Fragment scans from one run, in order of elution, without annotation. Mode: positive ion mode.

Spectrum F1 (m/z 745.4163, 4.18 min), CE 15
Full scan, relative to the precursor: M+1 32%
212.8792 1
439.2320 1
540.1391 1
603.2623 1
687.1982 1
697.0630 1
714.8974 1
715.1660 1
716.3237 2
745.4166 100

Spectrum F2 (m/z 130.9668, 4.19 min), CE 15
92.0505 100
102.9572 66
103.0552 39
118.0534 45

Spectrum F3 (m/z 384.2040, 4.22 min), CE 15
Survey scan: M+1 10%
108.0990 3
115.1103 2
299.3603 3
310.3611 2
315.0157 2
361.7425 3
364.3663 3
365.4057 4
375.7589 2
384.2044 100

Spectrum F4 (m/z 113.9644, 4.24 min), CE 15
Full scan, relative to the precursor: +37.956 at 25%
72.9381 100

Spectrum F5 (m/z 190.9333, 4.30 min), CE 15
56.9089 55
65.0874 94
79.0532 64
132.9060 100
135.0436 84
146.8911 61
151.0424 73
159.9671 51
167.0404 84
174.8352 57

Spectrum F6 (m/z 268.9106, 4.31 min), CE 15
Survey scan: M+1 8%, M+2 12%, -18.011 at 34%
128.0634 52
141.8695 55
156.8889 61
170.9223 69
184.9450 100
209.9348 58
210.8800 84
212.9477 52
227.9114 72
229.8573 76

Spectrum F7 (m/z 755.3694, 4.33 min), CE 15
129.0988 48
251.0935 46
267.0620 46
334.3607 64
502.6872 48
563.0811 83
575.3782 62
615.6490 69
665.9924 94
700.6125 100

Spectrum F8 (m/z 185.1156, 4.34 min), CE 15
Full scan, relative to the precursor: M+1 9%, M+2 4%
104.9533 41
120.9524 70
140.9690 100
156.1415 57
164.9064 59
167.9174 84

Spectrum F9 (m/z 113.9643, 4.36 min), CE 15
52.1791 67
74.8724 83
78.5802 85
79.2277 100
84.6884 70
91.2182 80
93.1395 87
103.3456 76
103.6057 56
110.4996 54

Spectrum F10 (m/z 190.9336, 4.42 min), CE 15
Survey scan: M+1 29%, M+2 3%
75.8884 50
78.0608 96
87.8735 68
107.0505 100
121.8409 62
131.0080 68
133.9038 72
133.9072 60
136.8860 52
141.0573 58

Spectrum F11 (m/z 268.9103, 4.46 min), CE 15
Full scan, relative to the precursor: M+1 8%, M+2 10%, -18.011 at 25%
128.8761 100
134.8987 44
143.9158 49
149.9108 53
184.8633 50
209.0463 48
209.8731 40
210.8819 68
219.8299 41
233.8450 53

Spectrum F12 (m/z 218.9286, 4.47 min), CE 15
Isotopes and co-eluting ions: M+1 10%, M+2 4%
109.9672 94
114.0466 41
118.9207 41
131.0015 49
136.9319 100
142.0659 55
166.0230 41
177.1366 43
177.9285 43
189.0565 71

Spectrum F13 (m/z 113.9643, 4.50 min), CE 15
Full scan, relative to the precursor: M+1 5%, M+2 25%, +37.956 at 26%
60.9275 100
61.0918 60
65.0343 46
70.9899 30
81.1126 43
90.9514 36
92.8802 46
108.0992 32

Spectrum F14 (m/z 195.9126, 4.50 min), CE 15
59.0506 26
72.9386 29
114.8941 26
115.9678 46
128.0875 21
128.9028 14
133.0646 18
133.9613 17
154.9393 20
170.0987 100

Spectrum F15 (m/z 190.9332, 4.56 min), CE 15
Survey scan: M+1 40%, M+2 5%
85.9459 75
91.0545 38
91.9494 56
107.0484 84
114.9616 56
130.9780 75
135.9440 100
145.0828 38
148.9010 40
185.0772 70

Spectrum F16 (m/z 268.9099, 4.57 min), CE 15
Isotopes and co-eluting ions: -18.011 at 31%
131.9075 62
137.8671 50
168.9247 67
170.8876 82
188.8575 50
191.9290 100
198.9260 70
207.8719 50
234.9090 50
262.2128 73

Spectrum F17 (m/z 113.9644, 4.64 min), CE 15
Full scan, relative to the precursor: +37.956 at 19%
82.7676 100

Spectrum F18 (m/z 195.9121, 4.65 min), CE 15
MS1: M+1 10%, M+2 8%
69.9350 42
72.9371 100
113.9609 40
113.9659 38
120.9546 84
133.9257 50
138.8697 75
138.9546 42
157.8896 54
176.8976 37

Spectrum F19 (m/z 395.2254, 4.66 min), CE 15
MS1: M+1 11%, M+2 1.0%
116.0945 64
122.9714 66
133.0905 86
177.0795 73
209.9127 59
232.8333 59
249.8373 54
284.8442 100
290.3049 55
299.1809 86

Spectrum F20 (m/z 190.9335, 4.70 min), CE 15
61.0555 44
104.9577 36
107.0489 100
131.0716 35
132.9016 53
134.9850 35
135.0438 51
150.9093 29
152.0613 41
157.8902 25

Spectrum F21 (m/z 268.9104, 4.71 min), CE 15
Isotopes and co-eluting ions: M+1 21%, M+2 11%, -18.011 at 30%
131.0666 52
132.9043 52
133.9170 52
152.9219 58
155.8612 64
166.9323 72
168.1628 100
210.8823 82
232.8351 44
258.0164 46

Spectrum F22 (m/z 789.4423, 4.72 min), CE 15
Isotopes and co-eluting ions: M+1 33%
158.0442 1
433.7127 1
496.6984 1
573.1749 1
593.0025 1
622.8451 1
659.5496 1
734.8369 1
776.5057 1
789.4442 100

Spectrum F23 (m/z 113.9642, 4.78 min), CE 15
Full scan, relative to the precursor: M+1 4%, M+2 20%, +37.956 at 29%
67.3109 44
68.0183 34
70.7533 81
84.4620 63
89.1276 100

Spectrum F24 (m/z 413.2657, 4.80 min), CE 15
130.0642 56
145.8912 41
186.9194 48
247.0368 45
249.8345 100
268.9785 50
289.2919 61
312.7947 79
325.8105 72
359.0753 77

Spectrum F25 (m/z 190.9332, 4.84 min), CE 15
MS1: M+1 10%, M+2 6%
107.0531 20
110.9697 17
115.0032 43
116.0185 20
125.9640 18
135.0468 33
161.0705 26
168.9268 100

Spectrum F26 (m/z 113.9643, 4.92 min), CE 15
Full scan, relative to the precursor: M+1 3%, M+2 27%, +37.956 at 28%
98.0979 100

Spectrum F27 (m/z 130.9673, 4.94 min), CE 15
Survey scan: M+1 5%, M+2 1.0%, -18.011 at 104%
74.9383 38
97.9549 50
112.9598 100
116.0507 85

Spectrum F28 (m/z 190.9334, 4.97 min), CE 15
106.0667 100
111.9683 40
120.9528 55
122.9671 36
132.9055 46
135.0458 44
136.0392 61
150.9144 40
155.8291 40
173.1282 45

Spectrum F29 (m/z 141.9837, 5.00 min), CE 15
98.9617 80
100.9582 75
122.0193 80
124.0588 100
128.0653 89

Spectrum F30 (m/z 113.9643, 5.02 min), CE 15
58.0801 46
73.1029 100
103.8826 25
105.0635 39
105.8827 32

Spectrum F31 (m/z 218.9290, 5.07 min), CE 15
120.9524 74
132.9033 79
133.9106 88
133.9637 79
136.9320 74
139.0089 65
142.0768 100
143.0743 69
143.0782 86
155.1664 51

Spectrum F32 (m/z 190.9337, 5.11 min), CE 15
78.0074 44
103.9556 29
107.0508 40
109.9603 35
111.9687 29
133.9603 75
135.0436 100
153.1565 33

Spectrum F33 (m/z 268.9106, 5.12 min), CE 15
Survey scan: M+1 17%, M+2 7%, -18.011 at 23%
112.9018 56
132.9034 58
155.8597 100
170.8692 51
180.0720 58
182.0897 51
182.9362 69
186.1283 81
196.8824 46
201.8544 53

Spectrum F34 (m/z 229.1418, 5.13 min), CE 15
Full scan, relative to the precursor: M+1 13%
71.9304 22
79.0493 37
84.9613 30
114.9710 30
131.0523 29
132.9027 100
149.9032 26
149.9100 75
150.9144 96
168.9255 48

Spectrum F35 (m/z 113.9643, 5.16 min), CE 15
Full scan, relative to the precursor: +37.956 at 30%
51.0033 55
52.9761 44
56.9840 98
80.0691 79
90.0433 70
90.1145 100
103.9482 44
108.9177 42
110.8881 53
111.9332 58

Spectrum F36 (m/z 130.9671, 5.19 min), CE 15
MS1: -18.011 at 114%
89.9403 93
113.9656 100
117.9593 60
127.4043 81

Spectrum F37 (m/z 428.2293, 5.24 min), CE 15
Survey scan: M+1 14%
131.1202 2
176.9896 5
229.9939 2
233.0461 2
250.7364 2
257.7688 6
290.1985 2
377.6599 3
396.2235 2
428.2304 100

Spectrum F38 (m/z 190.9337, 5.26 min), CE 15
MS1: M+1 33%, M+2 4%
72.9388 33
107.0493 100
113.9539 73
115.9550 28
128.9101 68
132.9056 43
149.9458 100
164.8618 30
173.0844 63
174.1647 35

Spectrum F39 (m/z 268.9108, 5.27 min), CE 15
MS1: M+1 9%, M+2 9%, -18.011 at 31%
132.9054 100
153.9191 77
156.0418 71
166.9323 83
192.9045 90
192.9128 59
203.1226 67
205.8872 73
208.8608 67
228.8929 62

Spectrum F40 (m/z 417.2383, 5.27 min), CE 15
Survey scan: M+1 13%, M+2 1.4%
134.0714 86
140.9183 95
223.0373 52
248.0268 62
249.8398 72
311.7827 50
331.2692 100
339.8247 60
359.0755 67
404.7115 53

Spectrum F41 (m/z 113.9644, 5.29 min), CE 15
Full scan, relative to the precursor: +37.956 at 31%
56.9753 71
64.9190 86
70.9882 69
85.9377 59
88.0562 56
98.0517 100
109.1474 78

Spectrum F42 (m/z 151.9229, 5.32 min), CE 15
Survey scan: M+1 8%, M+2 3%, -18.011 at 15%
70.9422 100
72.0823 27
72.9383 51
80.0505 53
92.0502 46
113.9612 31
113.9651 89
119.0346 44

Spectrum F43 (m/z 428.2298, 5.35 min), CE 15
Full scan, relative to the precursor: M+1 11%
144.8478 1
172.1197 1
177.1103 1
265.8231 2
298.9443 2
318.1111 1
334.9898 1
393.2390 2
399.2930 1
428.2288 100

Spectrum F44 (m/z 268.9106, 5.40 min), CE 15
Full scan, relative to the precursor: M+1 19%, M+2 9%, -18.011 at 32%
130.9104 47
132.9021 44
153.8638 85
163.0305 47
166.9325 68
167.9167 42
186.8805 42
191.1519 44
202.0710 42
210.8819 100

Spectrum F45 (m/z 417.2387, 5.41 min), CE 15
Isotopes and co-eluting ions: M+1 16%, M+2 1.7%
136.9343 48
267.8054 50
272.7891 50
310.8620 53
311.8376 78
319.0574 50
333.0403 83
341.7580 52
367.2350 100
390.9968 50

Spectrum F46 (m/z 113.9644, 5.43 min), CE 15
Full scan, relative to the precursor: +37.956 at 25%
51.9583 64
59.0514 72
79.0276 100
82.1087 72
87.1115 60
99.0521 58

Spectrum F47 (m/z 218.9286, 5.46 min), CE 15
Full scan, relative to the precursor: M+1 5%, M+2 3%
128.0640 52
128.0973 48
133.9089 39
133.9158 43
138.9641 76
143.0734 58
148.9102 93
162.9035 100
204.0813 91
206.0965 57

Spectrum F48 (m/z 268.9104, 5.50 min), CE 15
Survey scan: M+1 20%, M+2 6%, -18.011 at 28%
93.0889 52
115.9328 100
155.1948 96
157.0530 60
166.9325 54
169.8840 67
175.8995 60
182.8718 68
196.1165 51
253.1994 65

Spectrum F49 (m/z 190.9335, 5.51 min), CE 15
107.0522 23
132.9054 64
150.1386 41
151.0251 44
173.0855 100

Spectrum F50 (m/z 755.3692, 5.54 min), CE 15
87.0542 50
130.0665 55
397.2012 100
433.2126 83
473.7516 52
513.7907 67
626.2563 54
651.9853 93
742.7098 85
747.6777 64

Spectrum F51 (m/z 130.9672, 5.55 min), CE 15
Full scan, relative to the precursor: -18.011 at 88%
98.9608 30
126.9634 100

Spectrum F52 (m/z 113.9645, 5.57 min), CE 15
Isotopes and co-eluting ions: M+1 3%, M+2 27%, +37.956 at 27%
52.8951 89
69.0987 46
70.9754 95
71.0580 43
92.9044 43
95.0574 57
95.9249 62
98.8901 78
109.9544 70
111.0446 100

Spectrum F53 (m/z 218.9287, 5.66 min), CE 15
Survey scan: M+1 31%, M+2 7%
116.0632 69
116.9502 100
128.0613 90
132.9058 57
133.9118 86
142.0660 62
146.0585 57
160.0749 88
206.8299 76
217.2233 52

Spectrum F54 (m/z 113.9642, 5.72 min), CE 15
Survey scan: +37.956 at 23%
80.0493 100
111.0297 64

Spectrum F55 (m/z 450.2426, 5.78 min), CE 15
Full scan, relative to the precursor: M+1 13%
199.0978 1
207.8396 1
263.9388 1
264.0170 1
283.8031 1
290.8044 1
363.2947 1
371.7961 1
384.4468 1
450.2430 100

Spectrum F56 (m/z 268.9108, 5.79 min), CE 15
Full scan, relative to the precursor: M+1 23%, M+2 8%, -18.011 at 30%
123.0792 35
123.1442 100
128.8699 46
142.0427 42
150.9160 57
157.8901 37
160.1016 38
166.9344 58
210.8806 51
216.9400 39

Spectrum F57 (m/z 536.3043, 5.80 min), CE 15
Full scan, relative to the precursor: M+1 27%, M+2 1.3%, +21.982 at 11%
225.0829 21
225.0878 10
324.1556 40
377.2120 25
423.2209 51
424.2275 16
437.1621 7
489.6880 7
533.9966 8
536.3055 100

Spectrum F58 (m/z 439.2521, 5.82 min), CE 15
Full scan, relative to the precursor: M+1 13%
59.0475 69
192.1307 91
210.8955 83
248.0326 69
255.0195 72
270.8722 64
315.7857 100
338.2214 74
341.7256 68
358.1435 68

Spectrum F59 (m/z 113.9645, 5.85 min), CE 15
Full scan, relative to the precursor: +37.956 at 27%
79.6304 100

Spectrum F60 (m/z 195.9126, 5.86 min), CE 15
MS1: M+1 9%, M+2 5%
95.9661 63
96.9622 90
113.9632 59
115.9644 51
120.9547 49
137.0395 57
173.0768 80
177.1056 94
181.0686 53
184.1123 100

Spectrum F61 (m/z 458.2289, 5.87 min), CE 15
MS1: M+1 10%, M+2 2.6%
94.9561 45
97.0413 100
211.1495 85
249.8420 42
310.0349 54
319.2927 52
328.7937 46
343.8095 43
398.7494 49
404.8891 54

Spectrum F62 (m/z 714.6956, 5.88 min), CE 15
138.1217 69
218.1553 63
493.1859 75
576.7153 64
626.6365 53
631.8069 100
653.7868 58
656.4496 64
661.9600 64
706.8580 75

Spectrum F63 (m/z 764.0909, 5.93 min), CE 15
91.0546 6
292.1589 6
623.5035 100
623.5259 5
624.5077 58
625.5019 9
625.5219 12
709.9988 5
715.5104 7
728.8869 5

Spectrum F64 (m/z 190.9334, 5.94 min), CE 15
77.0387 25
105.9614 29
107.0463 77
132.0974 25
132.9028 100
132.9084 70
135.0461 85
145.0882 32
146.0251 76
148.8962 31

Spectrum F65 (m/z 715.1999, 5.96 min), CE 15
98.0713 59
215.9685 53
323.1450 76
598.3325 100
641.8884 78
671.0217 55
673.7984 60
678.8441 87
687.8420 60
703.9219 54

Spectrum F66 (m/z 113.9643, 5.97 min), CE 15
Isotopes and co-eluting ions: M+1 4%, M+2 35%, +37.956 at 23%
91.8664 100

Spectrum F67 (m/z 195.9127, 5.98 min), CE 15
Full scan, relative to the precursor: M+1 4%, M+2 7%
71.9414 76
72.9370 72
96.9610 89
98.0387 56
107.0496 44
113.9626 100
148.9918 46
152.0572 42
155.9764 84
183.0913 44

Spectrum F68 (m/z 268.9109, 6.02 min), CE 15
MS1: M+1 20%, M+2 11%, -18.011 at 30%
67.0556 64
132.9032 43
136.0622 44
149.0251 43
150.9137 56
155.8608 100
163.8590 51
175.0078 43
186.1042 41
196.1197 43

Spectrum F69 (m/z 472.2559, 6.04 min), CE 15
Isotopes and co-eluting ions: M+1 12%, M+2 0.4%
216.9610 7
224.0336 10
247.1756 7
304.3396 10
363.2615 6
409.6770 7
420.7389 6
450.2546 8
472.2518 97
472.2615 100

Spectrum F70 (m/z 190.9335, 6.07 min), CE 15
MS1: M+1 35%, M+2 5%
110.9762 62
112.9691 87
134.8936 53
142.9673 38
145.0538 100
145.0636 80
150.9027 33
150.9112 33
176.0647 57
178.0681 69

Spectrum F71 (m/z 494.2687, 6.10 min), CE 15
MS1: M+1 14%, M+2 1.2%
494.2690 100

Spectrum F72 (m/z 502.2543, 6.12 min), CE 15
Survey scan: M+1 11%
161.1322 78
165.0544 89
185.9582 91
199.1507 84
223.0243 76
306.0562 96
327.8977 84
342.8984 82
410.2560 100
444.1913 87

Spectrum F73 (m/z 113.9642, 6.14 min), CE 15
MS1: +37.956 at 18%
102.9553 92
109.8320 100

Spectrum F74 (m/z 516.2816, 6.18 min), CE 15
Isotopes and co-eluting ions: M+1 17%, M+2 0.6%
88.0045 1
104.0471 1
398.2481 1
416.2796 1
451.3893 1
516.2802 100

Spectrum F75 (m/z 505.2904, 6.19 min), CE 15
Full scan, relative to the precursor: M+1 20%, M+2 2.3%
137.1303 100
154.9903 65
247.0434 87
249.9278 77
283.1752 75
320.8242 77
360.7745 76
389.7788 71
442.2902 75
505.2903 68

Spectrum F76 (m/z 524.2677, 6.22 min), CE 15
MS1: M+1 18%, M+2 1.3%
89.0633 65
133.0883 58
144.0763 100
189.0481 76
316.8660 51
319.1910 58
396.1010 53
498.3250 73
515.7731 87
524.2743 64

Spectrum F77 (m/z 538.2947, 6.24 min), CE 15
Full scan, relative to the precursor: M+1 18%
62.8916 1
72.0553 1
79.9867 1
112.0040 4
154.8532 1
154.9837 1
168.8581 1
352.4337 1
356.3243 1
538.2944 100

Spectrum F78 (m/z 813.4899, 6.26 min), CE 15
86.0967 100
120.0837 72
129.1020 94
184.0739 100
673.5483 63
758.2634 60
767.5953 68
771.9847 60
776.8077 88
798.0768 59

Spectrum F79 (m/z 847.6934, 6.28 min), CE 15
120.0822 100
136.0768 70
777.9244 56
789.1949 79
801.5973 56
801.9067 65
830.3674 70
833.9697 78
840.9791 70
845.6463 60

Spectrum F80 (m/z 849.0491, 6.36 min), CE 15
110.0730 74
120.0802 84
184.0749 100
288.0859 58
479.1388 59
527.5024 61
527.8831 92
744.9070 69
778.4256 73
830.6131 69

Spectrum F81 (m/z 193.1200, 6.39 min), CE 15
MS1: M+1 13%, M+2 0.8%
107.0510 60
113.9653 100
132.0882 26
135.0940 38
136.0486 21
147.0798 39
149.8957 61
151.0556 47
165.0708 44
177.1480 38

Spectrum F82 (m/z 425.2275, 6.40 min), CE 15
112.0478 70
129.0486 67
153.0225 56
164.0282 43
184.0730 100
184.0998 44
229.1610 59
251.1855 66
271.1671 43
315.1886 53

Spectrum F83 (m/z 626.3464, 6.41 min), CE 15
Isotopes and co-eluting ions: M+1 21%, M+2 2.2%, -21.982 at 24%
117.0722 19
137.9645 15
183.0376 16
336.7335 24
341.3098 13
378.1649 14
400.3161 13
450.0376 11
548.7495 13
626.3466 100

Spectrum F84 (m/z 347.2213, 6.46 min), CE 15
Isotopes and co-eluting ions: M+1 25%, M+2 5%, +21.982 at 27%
67.0539 66
105.0714 66
109.1024 60
123.1203 70
129.0693 88
142.0645 61
173.0988 60
182.1092 62
331.1911 51
347.2201 100

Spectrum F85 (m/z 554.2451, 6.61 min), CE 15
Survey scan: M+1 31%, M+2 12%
373.1768 10
488.2155 3
500.2103 15
518.2237 56
519.2260 17
520.2269 5
536.2316 26
536.2415 11
537.2381 9
554.2457 100

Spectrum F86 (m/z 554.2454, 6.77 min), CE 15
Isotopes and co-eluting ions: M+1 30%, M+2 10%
340.0879 18
499.2025 18
516.2108 100
517.2100 75
518.2183 68
535.2235 47
536.2244 55
540.2316 16
540.2400 19
552.2280 32

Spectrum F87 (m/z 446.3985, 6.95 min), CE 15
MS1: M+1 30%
103.0560 3
108.0644 3
133.1035 3
147.1187 6
187.1518 3
262.2156 6
285.1868 3
369.6791 3
428.3803 3
446.3986 100

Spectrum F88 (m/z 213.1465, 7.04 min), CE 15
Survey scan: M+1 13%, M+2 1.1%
96.9618 67
105.0702 95
116.9347 77
126.9769 67
128.0634 73
130.0764 72
130.9580 95
133.0677 88
160.0802 79
188.1094 100

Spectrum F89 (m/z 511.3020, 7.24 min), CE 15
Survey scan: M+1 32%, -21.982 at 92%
249.0444 3
254.1984 4
293.2281 3
325.0874 3
355.9418 4
408.1741 4
438.8001 4
473.3321 3
478.2636 3
511.2999 100

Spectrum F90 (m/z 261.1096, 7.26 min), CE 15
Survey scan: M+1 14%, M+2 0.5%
128.0252 82
128.0625 71
129.0651 68
146.0869 90
161.1327 72
192.1037 64
205.0996 91
205.1078 66
219.1187 100
252.9936 78

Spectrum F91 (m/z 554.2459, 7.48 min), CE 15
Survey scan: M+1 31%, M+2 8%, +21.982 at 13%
500.2140 43
501.2165 13
502.2144 2
518.2199 9
518.2308 15
519.2275 7
536.2331 39
537.2390 17
538.2325 5
554.2451 100

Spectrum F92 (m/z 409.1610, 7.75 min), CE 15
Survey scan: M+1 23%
77.0392 1
86.0970 2
105.0696 2
157.1025 1
201.0908 1
284.1056 1
331.1805 1
343.1895 1
343.1973 2
409.1609 100

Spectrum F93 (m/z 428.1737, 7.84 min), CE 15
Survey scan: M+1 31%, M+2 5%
91.0547 100
147.1153 76
176.1500 63
199.1488 79
199.8348 64
271.2017 62
278.2056 83
338.0064 93
389.1976 84
412.3541 88

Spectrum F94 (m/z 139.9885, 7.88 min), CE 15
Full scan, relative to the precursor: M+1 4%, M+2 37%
98.9729 45
98.9854 35
102.0476 21
107.1208 38
115.0548 26
115.0613 58
128.0632 100

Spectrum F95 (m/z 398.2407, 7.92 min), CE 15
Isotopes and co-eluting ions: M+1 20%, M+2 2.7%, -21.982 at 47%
398.2410 100

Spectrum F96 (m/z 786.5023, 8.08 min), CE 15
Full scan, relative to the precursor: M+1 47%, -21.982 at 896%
86.0974 10
120.9673 12
184.0739 100
185.0763 11
437.1922 13
645.4829 52
646.4830 26
647.4946 9
743.4617 38
786.5041 74

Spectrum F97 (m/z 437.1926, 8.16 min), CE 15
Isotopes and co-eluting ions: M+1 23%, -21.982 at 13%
132.0722 2
159.1185 2
173.1342 2
185.1307 2
215.1784 2
233.1466 2
237.1716 3
313.2483 2
365.9177 2
437.1927 100

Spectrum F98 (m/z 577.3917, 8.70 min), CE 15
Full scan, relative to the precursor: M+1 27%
184.0736 1
577.3918 100

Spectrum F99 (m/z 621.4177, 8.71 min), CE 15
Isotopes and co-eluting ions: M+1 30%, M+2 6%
621.4177 100

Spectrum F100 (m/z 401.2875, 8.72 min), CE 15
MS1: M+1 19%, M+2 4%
401.2878 100

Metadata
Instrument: Waters SYNAPT G2-S
